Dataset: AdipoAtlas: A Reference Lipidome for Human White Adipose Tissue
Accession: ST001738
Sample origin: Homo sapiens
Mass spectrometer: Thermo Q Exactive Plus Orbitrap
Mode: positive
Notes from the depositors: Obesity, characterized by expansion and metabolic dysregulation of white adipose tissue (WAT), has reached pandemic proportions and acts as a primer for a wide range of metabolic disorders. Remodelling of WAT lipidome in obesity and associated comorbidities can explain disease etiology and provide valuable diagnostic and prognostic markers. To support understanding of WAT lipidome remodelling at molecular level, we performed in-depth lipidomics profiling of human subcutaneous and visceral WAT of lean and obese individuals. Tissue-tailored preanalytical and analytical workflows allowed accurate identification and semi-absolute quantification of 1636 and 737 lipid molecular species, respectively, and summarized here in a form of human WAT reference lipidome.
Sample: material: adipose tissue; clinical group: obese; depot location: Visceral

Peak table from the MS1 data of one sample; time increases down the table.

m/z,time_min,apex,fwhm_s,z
151.098,1.40,1.8e6,4,-
918.695,1.40,1.7e6,11,1
165.114,1.40,1.4e6,3,-
167.129,1.40,9.3e5,6,-
192.124,1.40,8.7e5,6,-
178.109,1.40,8.2e5,4,-
190.109,1.40,6.9e5,3,-
194.140,1.40,6.6e5,3,-
179.129,1.40,6.4e5,3,-
208.100,1.40,6.4e5,12,-
230.175,1.40,6.0e5,6,-
412.309,1.40,5.6e5,10,2
180.124,1.40,5.3e5,3,-
177.114,1.40,5.2e5,3,-
152.118,1.40,5.2e5,4,-
155.129,1.40,5.0e5,6,-
958.690,1.40,4.9e5,11,1
204.125,1.40,4.4e5,6,-
158.093,1.40,4.2e5,11,-
219.135,1.40,3.9e5,8,-
167.093,1.40,3.7e5,8,-
188.093,1.40,2.7e5,26,-
154.134,1.40,2.7e5,10,-
156.113,1.40,2.6e5,7,-
864.626,1.40,2.5e5,13,-
208.156,1.40,2.4e5,6,-
150.103,1.40,2.1e5,6,-
385.207,1.40,2.0e5,15,-
221.151,1.40,1.8e5,16,-
284.222,1.40,1.7e5,4,-
274.274,1.40,1.4e6,12,-
946.726,1.40,1.4e6,13,1
920.711,1.40,1.1e6,11,1
944.707,1.40,1.1e6,12,-
245.138,1.40,5.2e5,6,-
878.604,1.40,4.9e5,12,-
793.557,1.40,4.6e5,13,-
256.264,1.40,4.2e5,37,-
540.375,1.40,4.0e5,14,2
181.145,1.40,3.9e5,4,-
965.740,1.40,3.8e5,12,-
737.014,1.40,3.6e5,21,2
280.175,1.40,3.4e5,8,-
985.709,1.40,3.1e5,12,-
960.705,1.40,3.0e5,12,1
233.151,1.40,2.9e5,20,-
988.728,1.40,2.8e5,12,-
372.231,1.40,2.4e5,11,-
191.129,1.40,2.2e5,5,-
474.281,1.40,2.1e5,19,-
189.114,1.40,2.0e5,5,-
357.212,1.40,1.9e5,17,-
168.113,1.40,1.9e5,6,-
245.151,1.40,1.9e5,5,-
206.104,1.40,1.8e5,6,-
526.359,1.41,8.5e5,17,-
247.154,1.41,8.4e5,6,-
229.144,1.41,6.2e5,7,-
469.361,1.41,4.2e5,11,2
394.518,1.41,3.0e5,6,-
263.149,1.41,1.8e5,5,-
458.322,1.42,4.7e5,9,-
280.520,1.42,2.3e5,7,-
405.803,1.42,2.1e5,12,-
214.095,1.43,2.6e5,12,-
166.109,1.44,1.9e5,8,-
200.145,1.45,2.0e6,11,1
393.209,1.45,1.4e6,11,-
214.084,1.45,3.3e5,5,-
280.186,1.46,3.5e5,7,-
750.529,1.46,2.0e5,25,-
419.775,1.46,3.8e5,8,2
483.878,1.46,2.8e5,13,-
371.228,1.47,1.2e6,11,-
448.337,1.47,5.7e5,11,2
323.181,1.47,5.6e5,12,-
199.149,1.47,4.9e5,10,-
736.513,1.47,4.7e5,21,-
498.364,1.47,3.3e5,10,-
451.314,1.47,2.9e5,11,-
416.285,1.47,2.7e5,9,-
458.824,1.47,2.6e5,11,-
783.564,1.47,2.6e5,12,-
205.091,1.47,2.2e5,12,-
811.596,1.47,2.0e5,14,1
527.362,1.47,1.7e5,8,-
246.206,1.48,1.7e6,22,1
441.330,1.48,1.6e6,13,2
183.138,1.48,1.1e6,5,-
794.570,1.48,1.1e6,14,1
962.721,1.48,9.6e5,12,1
936.705,1.48,7.7e5,10,1
792.554,1.48,7.6e5,16,-
484.348,1.48,6.9e5,13,2
964.737,1.48,6.6e5,12,-
722.497,1.48,4.8e5,26,2
246.243,1.48,4.6e5,16,-
409.183,1.48,4.4e5,13,-
934.689,1.48,3.9e5,12,1
759.028,1.48,3.5e5,21,-
